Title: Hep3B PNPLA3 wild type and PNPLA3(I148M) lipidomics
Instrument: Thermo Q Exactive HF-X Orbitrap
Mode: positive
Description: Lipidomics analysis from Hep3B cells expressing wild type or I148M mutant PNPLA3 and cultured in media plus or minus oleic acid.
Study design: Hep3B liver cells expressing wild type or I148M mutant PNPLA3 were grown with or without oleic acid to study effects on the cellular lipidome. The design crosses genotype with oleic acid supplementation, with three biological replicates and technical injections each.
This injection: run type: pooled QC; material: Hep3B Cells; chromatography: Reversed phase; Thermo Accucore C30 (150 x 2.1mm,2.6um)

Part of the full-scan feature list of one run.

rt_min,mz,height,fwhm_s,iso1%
0.96,331.2088,3.4e6,6,15
0.96,315.1777,2.8e6,6,-
0.96,263.2004,2.4e6,8,17
0.96,225.1386,2.3e6,8,16
0.96,267.1566,2.0e6,7,-
0.96,240.1804,1.5e6,9,-
0.96,285.1306,1.0e6,6,-
0.96,254.1363,9.5e5,7,-
0.96,245.1855,8.5e5,8,-
0.96,266.1727,8.1e5,7,-
0.96,210.1700,7.1e5,8,-
0.96,230.1752,6.8e5,15,-
0.96,340.1364,6.7e5,6,-
0.96,431.2061,6.3e5,9,-
0.96,448.2330,6.2e5,11,39
0.96,265.1409,6.1e5,7,-
0.96,389.2508,5.9e5,6,-
0.98,277.1281,7.0e6,8,13
0.98,224.1856,3.7e6,8,11
0.98,315.0838,1.9e6,8,15
0.98,309.2267,9.7e5,8,-
0.98,252.1804,9.3e5,8,-
0.98,269.1359,8.6e5,7,-
0.98,268.2118,8.5e5,8,-
0.98,235.1540,7.9e5,8,-
0.98,280.1756,7.2e5,7,-
0.98,575.2307,7.0e5,5,-
0.98,309.1670,7.0e5,8,-
0.98,326.2535,6.9e5,8,-
0.98,439.3530,6.8e5,6,36
0.98,216.1958,6.6e5,8,-
0.98,308.2582,6.5e5,8,-
0.98,308.2066,6.5e5,8,-
0.98,282.2041,6.2e5,8,-
0.98,536.2430,6.1e5,8,-
0.98,236.1623,5.9e5,7,-
0.99,322.1859,6.7e6,7,14
0.99,207.1591,4.9e6,8,11
0.99,294.1545,4.5e6,8,12
0.99,244.1907,1.5e6,8,-
